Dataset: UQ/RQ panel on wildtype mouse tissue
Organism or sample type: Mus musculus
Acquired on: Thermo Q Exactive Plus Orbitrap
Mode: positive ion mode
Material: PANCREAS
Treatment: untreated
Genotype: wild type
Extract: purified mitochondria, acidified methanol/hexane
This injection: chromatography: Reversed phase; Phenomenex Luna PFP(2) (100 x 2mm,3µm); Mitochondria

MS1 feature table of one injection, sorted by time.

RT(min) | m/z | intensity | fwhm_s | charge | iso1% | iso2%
10.06 | 854.597 | 2.8e4 | 2 | - | - | -
10.06 | 822.527 | 2.7e4 | 1 | - | - | -
10.06 | 866.460 | 2.5e4 | 12 | - | - | -
10.06 | 848.479 | 2.2e4 | 2 | - | - | -
10.06 | 903.573 | 5.8e4 | 1 | - | - | -
10.06 | 834.616 | 3.2e4 | 1 | - | - | -
10.06 | 794.569 | 2.8e4 | 3 | - | - | -
10.06 | 778.466 | 4.3e4 | 2 | 1 | 50 | -
10.06 | 835.520 | 3.8e4 | 1 | - | - | -
10.06 | 803.457 | 3.1e4 | 1 | - | - | -
10.06 | 894.455 | 2.7e4 | 1 | - | - | -
10.07 | 802.459 | 6.3e4 | 1 | 1 | 55 | -
10.07 | 923.503 | 2.8e4 | 6 | - | - | -
10.07 | 828.491 | 7.2e4 | 2 | 1 | 49 | -
10.07 | 892.640 | 5.1e4 | 7 | - | - | -
10.07 | 817.676 | 3.4e4 | 2 | - | - | -
10.07 | 854.577 | 2.8e4 | 2 | - | - | -
10.07 | 721.598 | 2.5e4 | 2 | - | - | -
10.07 | 864.611 | 3.5e4 | 3 | - | - | -
10.07 | 933.547 | 2.7e4 | 2 | - | - | -
10.07 | 824.463 | 2.2e4 | 3 | - | - | -
10.07 | 883.504 | 2.7e4 | 1 | - | - | -
10.07 | 929.607 | 2.5e4 | 2 | - | - | -
10.08 | 850.476 | 3.2e4 | 1 | - | - | -
10.08 | 912.605 | 3.2e4 | 2 | - | - | -
10.08 | 866.605 | 2.4e4 | 6 | - | - | -
10.08 | 721.590 | 2.2e4 | 2 | - | - | -
10.08 | 886.569 | 5.0e4 | 3 | - | - | -
10.08 | 852.557 | 3.1e4 | 9 | - | - | -
10.08 | 927.522 | 2.5e4 | 5 | - | - | -
10.08 | 836.286 | 2.4e4 | 1 | - | - | -
10.09 | 817.571 | 2.9e4 | 3 | - | - | -
10.09 | 796.560 | 2.8e4 | 2 | - | - | -
10.09 | 939.470 | 2.7e4 | 7 | - | - | -
10.09 | 844.455 | 4.0e4 | 12 | - | - | -
10.09 | 794.558 | 2.4e4 | 3 | - | - | -
10.09 | 879.518 | 2.3e4 | 1 | - | - | -
10.09 | 893.650 | 2.2e4 | 21 | 1 | 70 | -
10.09 | 907.612 | 4.6e4 | 4 | - | - | -
10.09 | 835.518 | 2.4e4 | 1 | - | - | -
10.09 | 916.456 | 2.1e4 | 1 | - | - | -
10.10 | 886.551 | 5.3e4 | 2 | - | - | -
10.10 | 802.636 | 3.2e4 | 4 | - | - | -
10.10 | 774.602 | 4.3e4 | 5 | - | - | -
10.10 | 882.483 | 3.1e4 | 12 | - | - | -
10.10 | 929.609 | 3.0e4 | 2 | - | - | -
10.10 | 883.507 | 2.9e4 | 3 | - | - | -
10.10 | 912.604 | 2.4e4 | 1 | - | - | -
10.11 | 865.595 | 2.8e4 | 2 | - | - | -
10.11 | 848.457 | 3.3e4 | 6 | - | - | -
10.11 | 912.572 | 2.7e4 | 2 | - | - | -
10.11 | 884.529 | 2.5e4 | 2 | - | - | -
10.11 | 836.285 | 2.5e4 | 2 | - | - | -
10.12 | 891.464 | 6.4e4 | 4 | - | - | -
10.12 | 770.519 | 4.4e4 | 2 | - | - | -
10.12 | 817.660 | 3.2e4 | 4 | - | - | -
10.12 | 820.586 | 2.5e4 | 19 | - | - | -
10.12 | 931.513 | 2.8e4 | 5 | - | - | -
10.12 | 631.549 | 2.4e4 | 4 | - | - | -
10.13 | 886.568 | 5.2e4 | 1 | - | - | -
10.13 | 914.443 | 2.4e4 | 3 | - | - | -
10.13 | 929.585 | 2.3e4 | 1 | - | - | -
10.13 | 856.596 | 2.3e4 | 2 | - | - | -
10.13 | 772.616 | 3.6e4 | 4 | 1 | 44 | -
10.13 | 800.663 | 2.4e4 | 4 | - | - | -
10.13 | 940.475 | 2.2e4 | 2 | - | - | -
10.15 | 864.631 | 3.0e4 | 1 | - | - | -
10.15 | 817.563 | 2.8e4 | 5 | - | - | -
10.15 | 915.445 | 2.4e4 | 3 | - | - | -
10.15 | 973.445 | 2.6e4 | 5 | - | - | -
10.16 | 907.611 | 4.2e4 | 1 | - | - | -
10.16 | 800.658 | 2.2e4 | 3 | - | - | -
10.16 | 945.466 | 2.2e4 | 3 | - | - | -
10.16 | 817.683 | 4.4e4 | 7 | - | - | -
10.16 | 864.600 | 3.1e4 | 3 | - | - | -
10.16 | 787.478 | 4.5e4 | 2 | - | - | -
10.16 | 832.244 | 2.8e4 | 12 | 3 | 82 | -
10.16 | 898.496 | 2.2e4 | 6 | - | - | -
10.16 | 874.738 | 3.8e4 | 3 | - | - | -
10.16 | 866.606 | 2.1e4 | 2 | - | - | -
10.17 | 929.576 | 2.5e4 | 2 | - | - | -
10.17 | 845.616 | 2.3e4 | 1 | - | - | -
10.17 | 945.450 | 2.3e4 | 3 | - | - | -
10.17 | 744.557 | 3.6e4 | 1 | - | - | -
10.17 | 710.509 | 2.8e4 | 16 | - | - | -
10.17 | 884.530 | 2.8e4 | 33 | - | - | -
10.17 | 802.462 | 2.5e4 | 18 | - | - | -
10.17 | 931.491 | 2.5e4 | 2 | - | - | -
10.17 | 914.448 | 2.2e4 | 1 | - | - | -
10.17 | 796.561 | 2.1e4 | 1 | - | - | -
10.18 | 721.596 | 2.6e4 | 6 | - | - | -
10.18 | 880.618 | 3.2e4 | 31 | - | - | -
10.18 | 834.600 | 5.8e4 | 1 | - | - | -
10.18 | 770.501 | 4.9e4 | 5 | - | - | -
10.18 | 844.611 | 4.7e4 | 78 | - | - | -
10.18 | 894.471 | 4.2e4 | 14 | - | - | -
10.18 | 704.570 | 2.7e4 | 2 | - | - | -
10.18 | 912.574 | 2.3e4 | 6 | - | - | -
10.19 | 787.502 | 3.9e4 | 2 | - | - | -
10.19 | 631.555 | 2.7e4 | 6 | - | - | -
10.19 | 907.637 | 5.1e4 | 3 | - | - | -
10.19 | 882.621 | 2.3e4 | 15 | - | - | -
10.19 | 836.284 | 2.8e4 | 7 | - | - | -
10.19 | 848.460 | 2.6e4 | 4 | - | - | -
10.20 | 850.494 | 2.2e4 | 7 | - | - | -
10.20 | 883.503 | 2.2e4 | 2 | - | - | -
10.20 | 777.553 | 2.1e4 | 3 | - | - | -
10.20 | 770.520 | 5.1e4 | 1 | - | - | -
10.20 | 794.571 | 2.5e4 | 2 | - | - | -
10.21 | 908.639 | 2.6e4 | 11 | - | - | -
10.21 | 802.642 | 3.9e4 | 11 | - | - | -
10.21 | 971.450 | 2.7e4 | 8 | - | - | -
10.21 | 994.518 | 3.3e4 | 15 | - | - | -
10.21 | 968.496 | 3.2e4 | 18 | - | - | -
10.21 | 794.560 | 2.8e4 | 9 | - | - | -
10.21 | 804.566 | 2.4e4 | 6 | - | - | -
10.21 | 996.514 | 3.3e4 | 16 | - | - | -
10.21 | 732.566 | 2.4e4 | 2 | - | - | -
10.22 | 891.448 | 4.4e4 | 2 | - | - | -
10.22 | 721.594 | 2.7e4 | 3 | - | - | -
10.22 | 731.596 | 2.7e4 | 11 | - | - | -
10.22 | 800.679 | 2.3e4 | 1 | - | - | -
10.23 | 732.553 | 3.0e4 | 2 | - | - | -
10.23 | 966.486 | 2.2e4 | 9 | - | - | -
10.23 | 892.648 | 3.8e4 | 2 | - | - | -
10.23 | 872.578 | 2.4e4 | 9 | - | - | -
10.24 | 931.517 | 2.9e4 | 2 | - | - | -
10.24 | 915.460 | 2.3e4 | 1 | - | - | -
10.24 | 883.507 | 2.6e4 | 6 | - | - | -
10.24 | 800.659 | 2.3e4 | 2 | - | - | -
10.24 | 898.493 | 2.1e4 | 2 | - | - | -
10.24 | 828.509 | 3.0e4 | 3 | - | - | -
10.24 | 777.552 | 2.3e4 | 2 | - | - | -
10.25 | 772.608 | 3.3e4 | 10 | - | - | -
10.25 | 832.243 | 3.1e4 | 3 | - | - | -
10.25 | 865.594 | 3.0e4 | 8 | - | - | -
10.25 | 817.684 | 3.7e4 | 2 | - | - | -
10.25 | 732.567 | 2.2e4 | 1 | - | - | -
10.26 | 931.502 | 2.8e4 | 1 | 1 | 70 | -
10.26 | 875.740 | 2.2e4 | 1 | - | - | -
10.26 | 907.634 | 4.8e4 | 7 | - | - | -
10.26 | 973.435 | 2.9e4 | 13 | - | - | -
10.26 | 844.457 | 2.9e4 | 5 | - | - | -
10.26 | 721.596 | 2.7e4 | 8 | - | - | -
10.26 | 817.560 | 2.5e4 | 10 | - | - | -
10.26 | 846.614 | 2.2e4 | 14 | - | - | -
10.27 | 928.588 | 4.3e4 | 3 | - | - | -
10.27 | 907.607 | 4.1e4 | 3 | - | - | -
10.27 | 731.595 | 2.6e4 | 16 | - | - | -
10.28 | 796.570 | 3.1e4 | 21 | - | - | -
10.28 | 875.740 | 2.6e4 | 2 | - | - | -
10.28 | 939.470 | 2.5e4 | 17 | - | - | -
10.28 | 933.537 | 2.3e4 | 13 | - | - | -
10.28 | 880.470 | 2.9e4 | 4 | - | - | -
10.28 | 882.500 | 2.7e4 | 3 | - | - | -
10.28 | 732.556 | 2.4e4 | 3 | 1 | 47 | -
10.28 | 631.551 | 2.4e4 | 2 | - | - | -
10.28 | 970.492 | 2.8e4 | 15 | - | - | -
10.28 | 945.462 | 2.2e4 | 6 | - | - | -
10.28 | 773.611 | 2.2e4 | 4 | - | - | -
10.29 | 794.564 | 2.8e4 | 5 | - | - | -
10.29 | 834.624 | 7.7e4 | 16 | - | - | -
10.29 | 929.578 | 2.2e4 | 5 | - | - | -
10.30 | 828.506 | 3.1e4 | 6 | - | - | -
10.30 | 834.242 | 2.5e4 | 20 | - | - | -
10.30 | 852.565 | 2.5e4 | 1 | - | - | -
10.30 | 826.569 | 2.3e4 | 2 | - | - | -
10.30 | 971.447 | 2.4e4 | 3 | - | - | -
10.31 | 861.542 | 4.4e4 | 12 | - | - | -
10.31 | 882.479 | 2.4e4 | 3 | - | - | -
10.31 | 845.609 | 2.7e4 | 24 | - | - | -
10.31 | 800.658 | 2.5e4 | 15 | - | - | -
10.32 | 631.556 | 2.7e4 | 2 | - | - | -
10.32 | 907.609 | 3.3e4 | 1 | - | - | -
10.32 | 892.642 | 4.1e4 | 5 | - | - | -
10.32 | 928.610 | 3.8e4 | 7 | 1 | 64 | -
10.32 | 864.619 | 2.9e4 | 2 | - | - | -
10.32 | 882.492 | 2.5e4 | 2 | - | - | -
10.32 | 800.677 | 2.5e4 | 3 | - | - | -
10.32 | 866.637 | 2.4e4 | 2 | - | - | -
10.33 | 815.683 | 6.3e4 | 39 | - | - | -
10.33 | 939.461 | 2.2e4 | 1 | - | - | -
10.33 | 801.674 | 2.4e4 | 32 | - | - | -
10.33 | 880.491 | 2.3e4 | 1 | - | - | -
10.33 | 832.590 | 3.0e4 | 13 | - | - | -
10.33 | 691.510 | 2.3e4 | 33 | - | - | -
10.33 | 843.574 | 2.3e4 | 2 | - | - | -
10.33 | 931.506 | 2.5e4 | 4 | - | - | -
10.34 | 834.597 | 6.6e4 | 1 | - | - | -
10.34 | 971.438 | 2.7e4 | 2 | - | - | -
10.34 | 996.521 | 2.7e4 | 1 | - | - | -
10.34 | 718.541 | 3.1e4 | 10 | - | - | -
10.34 | 710.510 | 2.2e4 | 12 | - | - | -
10.35 | 894.460 | 3.0e4 | 2 | - | - | -
10.35 | 848.470 | 2.3e4 | 5 | - | - | -
10.35 | 878.566 | 6.2e4 | 15 | - | - | -
10.35 | 772.605 | 3.7e4 | 7 | - | - | -
10.35 | 880.465 | 3.0e4 | 1 | - | - | -
10.35 | 631.559 | 2.6e4 | 6 | - | - | -
10.35 | 864.609 | 2.5e4 | 2 | - | - | -
10.36 | 836.284 | 2.5e4 | 2 | - | - | -
10.36 | 913.435 | 2.5e4 | 2 | - | - | -
10.36 | 826.562 | 2.4e4 | 9 | - | - | -
10.36 | 777.560 | 2.4e4 | 10 | - | - | -
10.36 | 834.250 | 2.3e4 | 2 | - | - | -
10.36 | 816.559 | 5.5e4 | 40 | - | - | -
10.36 | 912.570 | 2.3e4 | 11 | - | - | -
10.37 | 832.600 | 2.4e4 | 1 | - | - | -
10.37 | 848.456 | 2.4e4 | 3 | - | - | -
10.37 | 817.680 | 3.7e4 | 1 | - | - | -
10.37 | 886.552 | 6.0e4 | 57 | - | - | -
10.37 | 794.571 | 2.7e4 | 1 | - | - | -
10.37 | 883.518 | 2.6e4 | 4 | - | - | -
10.38 | 897.477 | 2.4e4 | 1 | - | - | -
10.38 | 817.657 | 3.7e4 | 1 | - | - | -
10.38 | 894.462 | 2.7e4 | 1 | - | - | -
10.38 | 883.512 | 2.5e4 | 7 | - | - | -
10.38 | 865.603 | 2.2e4 | 5 | - | - | -
10.39 | 891.653 | 3.6e4 | 3 | - | - | -
10.39 | 879.561 | 2.3e4 | 2 | - | - | -
10.39 | 865.588 | 2.7e4 | 1 | - | - | -
10.39 | 901.554 | 2.3e4 | 30 | - | - | -
10.39 | 894.473 | 3.4e4 | 3 | - | - | -
10.39 | 828.505 | 3.2e4 | 6 | - | - | -
10.40 | 796.555 | 2.7e4 | 2 | - | - | -
10.40 | 872.575 | 2.6e4 | 4 | - | - | -
10.40 | 866.437 | 2.2e4 | 1 | - | - | -
10.40 | 864.612 | 3.0e4 | 3 | - | - | -
10.40 | 913.459 | 2.3e4 | 10 | - | - | -
10.40 | 907.632 | 3.7e4 | 6 | - | - | -
10.40 | 620.437 | 2.5e4 | 14 | - | - | -
10.40 | 836.284 | 2.5e4 | 5 | - | - | -
10.41 | 928.587 | 4.0e4 | 1 | - | - | -
10.41 | 882.504 | 2.2e4 | 3 | - | - | -
10.41 | 777.548 | 2.4e4 | 2 | - | - | -
10.42 | 866.464 | 2.2e4 | 2 | - | - | -
10.42 | 945.472 | 2.2e4 | 7 | - | - | -
10.42 | 852.558 | 3.1e4 | 9 | - | - | -
10.42 | 880.465 | 2.7e4 | 3 | - | - | -
10.42 | 834.252 | 2.2e4 | 1 | - | - | -
10.42 | 892.459 | 4.3e4 | 3 | - | - | -
10.42 | 897.488 | 2.5e4 | 11 | 1 | 73 | -
10.42 | 817.557 | 2.5e4 | 2 | - | - | -
10.42 | 891.640 | 3.2e4 | 9 | - | - | -
10.42 | 873.575 | 2.3e4 | 3 | - | - | -
10.43 | 836.417 | 3.7e4 | 1 | - | - | -
10.43 | 802.644 | 3.4e4 | 7 | - | - | -
10.43 | 872.575 | 2.5e4 | 4 | - | - | -
10.43 | 832.591 | 2.3e4 | 1 | - | - | -
10.43 | 893.458 | 3.0e4 | 2 | - | - | -
10.43 | 817.683 | 4.1e4 | 3 | - | - | -
10.44 | 834.625 | 6.4e4 | 4 | - | - | -
10.44 | 866.441 | 2.8e4 | 3 | - | - | -
10.44 | 607.509 | 2.7e4 | 17 | - | - | -
10.44 | 820.591 | 2.2e4 | 6 | - | - | -
10.44 | 732.555 | 2.8e4 | 8 | - | - | -
10.44 | 944.480 | 2.8e4 | 11 | - | - | -
10.45 | 690.506 | 5.0e4 | 36 | - | - | -
10.45 | 880.475 | 3.2e4 | 2 | - | - | -
10.45 | 832.601 | 2.3e4 | 1 | - | - | -
10.45 | 777.557 | 2.3e4 | 2 | - | - | -
10.45 | 867.466 | 2.2e4 | 17 | - | - | -
10.45 | 882.618 | 2.1e4 | 4 | - | - | -
10.45 | 844.452 | 2.9e4 | 14 | - | - | -
10.45 | 834.247 | 2.4e4 | 4 | - | - | -
10.46 | 848.467 | 2.3e4 | 4 | 1 | 65 | -
10.46 | 817.687 | 3.5e4 | 1 | - | - | -
10.46 | 872.574 | 2.4e4 | 11 | 1 | 83 | -
10.46 | 817.555 | 2.6e4 | 2 | - | - | -
10.46 | 901.546 | 2.1e4 | 3 | - | - | -
10.47 | 794.568 | 2.6e4 | 7 | - | - | -
10.47 | 778.554 | 2.1e4 | 4 | - | - | -
10.47 | 880.478 | 4.0e4 | 1 | - | - | -
10.47 | 912.592 | 2.2e4 | 2 | - | - | -
10.47 | 973.444 | 2.1e4 | 8 | - | - | -
10.48 | 883.507 | 2.6e4 | 2 | - | - | -
10.48 | 931.500 | 2.3e4 | 2 | 1 | 84 | -
10.48 | 826.563 | 2.3e4 | 6 | - | - | -
10.48 | 721.594 | 2.9e4 | 22 | - | - | -
10.48 | 865.593 | 2.8e4 | 7 | - | - | -
10.48 | 852.554 | 2.6e4 | 3 | - | - | -
10.48 | 802.442 | 2.5e4 | 1 | - | - | -
10.48 | 850.493 | 2.5e4 | 2 | - | - | -
10.48 | 928.587 | 4.4e4 | 2 | - | - | -
10.49 | 732.552 | 2.4e4 | 2 | - | - | -
10.49 | 928.610 | 3.7e4 | 6 | 1 | 63 | -
10.49 | 864.610 | 2.7e4 | 5 | - | - | -
10.49 | 834.624 | 7.0e4 | 3 | - | - | -
10.49 | 892.663 | 2.7e4 | 1 | - | - | -
10.49 | 803.454 | 2.6e4 | 9 | - | - | -
10.50 | 894.465 | 2.7e4 | 6 | - | - | -
10.50 | 796.569 | 2.5e4 | 1 | - | - | -
10.51 | 607.496 | 3.3e4 | 2 | - | - | -
10.51 | 815.552 | 2.6e4 | 6 | - | - | -
10.51 | 817.564 | 2.6e4 | 1 | - | - | -
10.51 | 804.469 | 2.2e4 | 1 | - | - | -
10.51 | 892.647 | 3.3e4 | 5 | - | - | -
10.51 | 883.501 | 2.4e4 | 2 | - | - | -
10.51 | 834.598 | 6.3e4 | 2 | - | - | -
10.51 | 772.605 | 3.5e4 | 13 | - | - | -
10.51 | 732.550 | 2.8e4 | 1 | - | - | -
10.51 | 788.921 | 2.3e4 | 1 | - | - | -
10.52 | 815.682 | 6.3e4 | 7 | - | - | -
10.52 | 834.252 | 2.6e4 | 3 | - | - | -
10.52 | 928.587 | 4.1e4 | 2 | - | - | -
10.52 | 866.439 | 3.0e4 | 2 | - | - | -
10.52 | 894.478 | 2.5e4 | 1 | - | - | -
10.52 | 929.606 | 2.2e4 | 2 | - | - | -
10.52 | 878.573 | 6.2e4 | 46 | 1 | 39 | -
10.52 | 875.732 | 2.6e4 | 33 | - | - | -
10.53 | 834.624 | 6.5e4 | 2 | - | - | -
10.53 | 834.241 | 2.4e4 | 3 | 1 | 74 | -
10.53 | 828.507 | 3.5e4 | 13 | - | - | -
10.53 | 933.538 | 2.6e4 | 7 | 1 | 61 | -
10.54 | 778.560 | 3.1e4 | 2 | - | - | -
10.54 | 852.562 | 2.9e4 | 2 | - | - | -
10.54 | 893.454 | 2.5e4 | 1 | - | - | -
10.54 | 929.584 | 2.2e4 | 1 | - | - | -
10.54 | 802.640 | 3.5e4 | 2 | - | - | -
10.55 | 770.506 | 7.9e4 | 42 | - | - | -
10.55 | 866.463 | 2.5e4 | 4 | - | - | -
10.55 | 815.704 | 5.3e4 | 2 | - | - | -
10.55 | 836.284 | 2.3e4 | 3 | - | - | -
10.56 | 794.564 | 2.8e4 | 5 | - | - | -
10.56 | 913.434 | 2.2e4 | 1 | - | - | -
10.56 | 872.564 | 2.2e4 | 2 | - | - | -
10.56 | 844.471 | 2.1e4 | 5 | - | - | -
10.56 | 866.438 | 2.8e4 | 2 | - | - | -
10.56 | 892.458 | 3.4e4 | 13 | - | - | -
10.56 | 796.552 | 2.9e4 | 7 | - | - | -
10.57 | 883.505 | 2.4e4 | 4 | - | - | -
10.58 | 732.550 | 2.6e4 | 4 | - | - | -
10.58 | 891.640 | 2.6e4 | 2 | - | - | -
10.58 | 820.602 | 2.2e4 | 1 | - | - | -
10.58 | 773.625 | 2.1e4 | 1 | - | - | -
10.59 | 863.552 | 4.6e4 | 43 | - | - | -
10.59 | 996.510 | 2.4e4 | 15 | - | - | -
10.59 | 804.566 | 2.1e4 | 3 | - | - | -
10.59 | 752.549 | 3.2e4 | 1 | 1 | 47 | -
10.59 | 912.569 | 2.4e4 | 9 | - | - | -
10.59 | 803.638 | 2.2e4 | 46 | - | - | -
10.59 | 834.250 | 2.7e4 | 2 | - | - | -
10.60 | 832.591 | 3.1e4 | 2 | - | - | -
10.60 | 893.469 | 2.6e4 | 2 | - | - | -
10.60 | 607.509 | 2.6e4 | 14 | - | - | -
10.60 | 850.494 | 2.4e4 | 20 | - | - | -
10.60 | 802.643 | 3.7e4 | 9 | - | - | -
10.60 | 854.572 | 2.7e4 | 4 | - | - | -
10.61 | 879.585 | 2.8e4 | 4 | - | - | -
10.61 | 826.566 | 2.1e4 | 9 | - | - | -
10.61 | 912.592 | 2.3e4 | 2 | - | - | -
10.61 | 893.454 | 2.4e4 | 2 | - | - | -
10.61 | 928.610 | 4.0e4 | 8 | - | - | -
10.61 | 880.506 | 3.9e4 | 2 | - | - | -
10.61 | 817.683 | 3.8e4 | 3 | - | - | -
10.61 | 836.285 | 2.3e4 | 6 | - | - | -
10.61 | 834.242 | 2.1e4 | 2 | - | - | -
10.62 | 874.731 | 4.5e4 | 22 | - | - | -
10.62 | 852.567 | 3.0e4 | 4 | 1 | 50 | -
10.62 | 731.595 | 2.8e4 | 6 | - | - | -
10.62 | 882.501 | 2.5e4 | 9 | - | - | -
10.62 | 781.560 | 3.4e4 | 13 | - | - | -
10.62 | 832.601 | 3.0e4 | 11 | - | - | -
10.62 | 882.480 | 2.9e4 | 3 | - | - | -
10.63 | 880.479 | 3.8e4 | 1 | - | - | -
10.63 | 866.438 | 2.5e4 | 2 | - | - | -
10.63 | 834.598 | 6.2e4 | 5 | - | - | -
10.63 | 864.607 | 2.6e4 | 3 | - | - | -
10.63 | 854.588 | 2.3e4 | 2 | - | - | -
10.63 | 708.501 | 2.9e4 | 44 | - | - | -
10.64 | 732.563 | 2.3e4 | 2 | - | - | -
10.64 | 797.548 | 2.3e4 | 5 | - | - | -
10.64 | 891.639 | 2.3e4 | 2 | - | - | -
10.64 | 817.659 | 3.6e4 | 1 | - | - | -
10.65 | 929.602 | 2.3e4 | 1 | - | - | -
10.65 | 731.595 | 2.7e4 | 10 | - | - | -
10.65 | 815.704 | 5.8e4 | 1 | - | - | -
10.66 | 772.605 | 4.2e4 | 3 | 1 | 45 | -
10.66 | 817.565 | 2.3e4 | 1 | - | - | -
10.66 | 866.639 | 2.1e4 | 10 | - | - | -
10.66 | 880.505 | 3.9e4 | 3 | - | - | -
10.66 | 796.542 | 3.4e4 | 2 | - | - | -
10.67 | 884.541 | 2.2e4 | 2 | - | - | -
10.67 | 929.580 | 2.3e4 | 1 | - | - | -
10.68 | 864.572 | 2.2e4 | 1 | - | - | -
10.68 | 872.572 | 2.6e4 | 12 | - | - | -
10.69 | 704.582 | 3.8e4 | 60 | - | - | -
10.69 | 939.472 | 2.3e4 | 15 | - | - | -
10.69 | 912.567 | 2.1e4 | 24 | - | - | -
10.69 | 802.641 | 3.6e4 | 1 | - | - | -
10.69 | 879.590 | 2.6e4 | 4 | - | - | -
10.69 | 931.517 | 3.5e4 | 22 | - | - | -
10.69 | 834.513 | 2.8e4 | 3 | - | - | -
10.69 | 891.621 | 2.5e4 | 3 | - | - | -
10.69 | 779.545 | 2.2e4 | 10 | - | - | -
10.69 | 836.417 | 3.6e4 | 2 | - | - | -
10.69 | 883.507 | 2.4e4 | 2 | - | - | -
10.70 | 844.472 | 2.2e4 | 3 | - | - | -
10.70 | 865.592 | 2.1e4 | 3 | - | - | -
10.70 | 880.505 | 3.4e4 | 2 | - | - | -
